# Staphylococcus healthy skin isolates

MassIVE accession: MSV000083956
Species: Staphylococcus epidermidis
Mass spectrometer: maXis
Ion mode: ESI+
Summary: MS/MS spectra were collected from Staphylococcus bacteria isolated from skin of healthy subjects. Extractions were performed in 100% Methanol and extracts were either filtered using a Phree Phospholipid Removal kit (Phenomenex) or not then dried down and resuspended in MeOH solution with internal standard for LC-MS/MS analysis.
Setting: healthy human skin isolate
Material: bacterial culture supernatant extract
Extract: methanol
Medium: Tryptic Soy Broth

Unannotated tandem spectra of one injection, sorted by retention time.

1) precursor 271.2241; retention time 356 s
Mass	Abund
83.087	95
84.081	142
97.091	100
97.101	137
115.072	124
211.136	171
226.893	102
235.204	100
252.247	109
271.226	999

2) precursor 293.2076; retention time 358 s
Mass	Abund
136.054	81
165.053	136
176.109	180
196.093	66
203.105	108
209.103	68
221.121	176
291.188	70
291.228	90
293.207	999

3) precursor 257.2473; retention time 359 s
Mass	Abund
122.107	655
139.145	500
145.130	389
197.130	888
198.857	377
199.145	466
230.191	955
230.248	444
238.222	999

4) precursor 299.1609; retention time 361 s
Mass	Abund
169.152	553
181.058	553
183.167	527
204.179	567
239.246	999
265.285	324
277.079	756
280.234	661
281.158	391
282.006	702

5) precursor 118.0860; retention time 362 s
Mass	Abund
117.064	109
118.064	157
118.085	999

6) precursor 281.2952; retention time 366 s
Mass	Abund
111.118	55
127.075	59
140.919	47
167.136	48
196.192	112
221.075	60
221.154	78
221.218	42
245.144	94
281.294	999

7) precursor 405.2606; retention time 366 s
Mass	Abund
195.112	94
295.052	105
305.162	87
306.044	118
359.251	83
361.243	107
365.686	48
366.971	83
405.256	999

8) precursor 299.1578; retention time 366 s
Mass	Abund
97.101	73
111.061	95
179.068	90
239.199	113
245.215	72
257.245	281
263.241	77
279.226	100
282.251	90
299.156	999

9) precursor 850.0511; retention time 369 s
Mass	Abund
205.115	159
210.914	128
246.921	138
635.975	198
675.962	219
680.701	125
807.935	302
807.997	999
808.997	319
850.054	302

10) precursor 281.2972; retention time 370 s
Mass	Abund
115.086	101
169.086	65
180.188	65
281.296	999

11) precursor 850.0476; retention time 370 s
Mass	Abund
229.162	171
395.275	177
451.952	196
667.906	171
675.992	262
713.291	174
807.916	221
808.013	999
809.022	247
850.048	440

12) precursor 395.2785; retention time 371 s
Mass	Abund
119.086	191
197.118	124
303.094	111
351.028	124
391.774	169
393.237	172
393.278	245
395.282	999

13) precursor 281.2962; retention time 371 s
Mass	Abund
81.066	63
111.120	77
121.108	128
153.164	75
221.229	58
245.224	80
281.298	999

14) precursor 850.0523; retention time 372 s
Mass	Abund
359.950	146
370.961	190
458.996	141
543.964	234
543.996	181
675.959	201
807.932	245
808.003	999
809.021	243
850.054	381

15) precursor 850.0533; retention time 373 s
Mass	Abund
227.918	106
267.123	115
355.098	99
411.955	99
426.727	125
431.946	115
523.966	141
792.888	108
807.999	999
809.010	183

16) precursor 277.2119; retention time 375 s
Mass	Abund
233.134	39
277.216	999

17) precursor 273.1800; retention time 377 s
Mass	Abund
211.137	164
213.141	249
233.124	184
245.150	209
257.217	75
273.181	999

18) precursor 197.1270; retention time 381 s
Mass	Abund
121.098	74
124.093	65
169.102	70
169.131	198
170.134	74
180.097	75
197.125	999

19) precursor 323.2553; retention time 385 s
Mass	Abund
157.124	68
159.095	28
263.196	55
266.258	87
266.993	84
283.053	38
303.950	41
304.959	48
321.239	34
323.251	999

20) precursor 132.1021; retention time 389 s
Mass	Abund
86.097	402
132.100	999

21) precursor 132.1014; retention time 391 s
Mass	Abund
86.097	164
132.101	999

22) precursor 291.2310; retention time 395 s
Mass	Abund
95.083	626
163.147	746
209.086	999
230.144	567
235.163	507

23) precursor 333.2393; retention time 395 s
Mass	Abund
140.149	138
231.193	47
240.206	97
240.256	141
257.067	72
333.235	999

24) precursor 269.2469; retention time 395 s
Mass	Abund
95.068	173
95.084	589
97.056	220
119.083	186
211.145	160
222.041	160
261.118	216
269.247	999

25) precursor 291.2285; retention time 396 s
Mass	Abund
90.070	177
175.036	169
259.191	80
291.225	999

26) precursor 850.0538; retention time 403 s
Mass	Abund
287.967	172
296.950	152
316.819	140
319.933	152
327.969	155
451.966	292
460.775	140
807.898	134
807.991	999
850.058	164

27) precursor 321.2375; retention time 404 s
Mass	Abund
97.102	74
151.098	127
188.000	107
262.167	82
281.077	92
284.881	68
321.237	999

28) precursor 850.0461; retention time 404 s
Mass	Abund
216.954	115
245.952	123
322.928	126
431.854	126
675.981	150
794.981	112
807.954	305
808.003	999
808.922	121
810.002	215

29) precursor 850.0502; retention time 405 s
Mass	Abund
228.905	148
258.073	131
372.755	134
451.947	141
471.956	279
675.988	155
676.987	129
807.999	999
808.990	477
850.041	532

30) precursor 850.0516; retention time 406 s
Mass	Abund
237.942	93
299.250	82
299.933	147
319.935	100
337.950	82
339.936	113
553.998	97
583.960	84
807.996	999
809.050	90
